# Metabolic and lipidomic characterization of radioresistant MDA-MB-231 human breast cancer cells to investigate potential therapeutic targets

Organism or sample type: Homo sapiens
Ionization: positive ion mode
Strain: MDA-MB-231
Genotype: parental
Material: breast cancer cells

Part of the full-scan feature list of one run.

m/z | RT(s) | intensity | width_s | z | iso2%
1033.3 | 90 | 2.0e4 | 2 | - | -
826.3 | 90 | 1.9e4 | 3 | - | -
770.7 | 90 | 1.8e4 | 5 | - | -
805.1 | 90 | 3.3e4 | 5 | - | -
748.5 | 90 | 2.0e4 | 12 | - | -
687.8 | 90 | 2.0e4 | 2 | 1 | -
1040.1 | 90 | 1.8e4 | 7 | - | -
768.2 | 90 | 1.8e4 | 0 | - | -
718.5 | 90 | 3.4e4 | 5 | 1 | -
896.2 | 90 | 2.0e4 | 2 | - | -
1056.5 | 90 | 1.7e4 | 4 | - | -
611.2 | 90 | 2.7e4 | 1 | - | -
748.5 | 90 | 2.3e4 | 9 | - | -
598.7 | 90 | 2.0e4 | 5 | - | -
592.3 | 90 | 1.9e4 | 3 | - | -
744.5 | 90 | 1.9e4 | 5 | - | -
626.2 | 90 | 1.8e4 | 3 | - | -
576.3 | 90 | 1.8e4 | 1 | - | -
1019.0 | 90 | 1.8e4 | 2 | - | -
641.1 | 90 | 1.8e4 | 7 | - | -
792.1 | 90 | 2.8e4 | 2 | 1 | -
1034.1 | 90 | 2.4e4 | 6 | - | -
504.6 | 90 | 2.0e4 | 2 | - | -
480.6 | 90 | 1.8e4 | 3 | - | -
799.4 | 90 | 2.4e4 | 9 | - | -
626.4 | 90 | 2.0e4 | 10 | - | -
931.8 | 90 | 1.9e4 | 1 | - | -
766.4 | 90 | 1.9e4 | 6 | - | -
1037.1 | 90 | 2.3e4 | 8 | - | -
790.6 | 90 | 2.2e4 | 6 | - | -
744.5 | 90 | 1.8e4 | 5 | - | -
626.8 | 90 | 2.6e4 | 6 | - | -
896.9 | 90 | 1.9e4 | 6 | - | -
599.0 | 90 | 1.8e4 | 2 | - | -
796.7 | 91 | 2.1e4 | 4 | - | -
608.1 | 91 | 2.0e4 | 3 | - | -
1035.7 | 91 | 2.6e4 | 8 | - | -
823.6 | 91 | 1.9e4 | 4 | - | -
1070.5 | 91 | 1.8e4 | 3 | - | -
600.7 | 91 | 1.8e4 | 5 | - | -
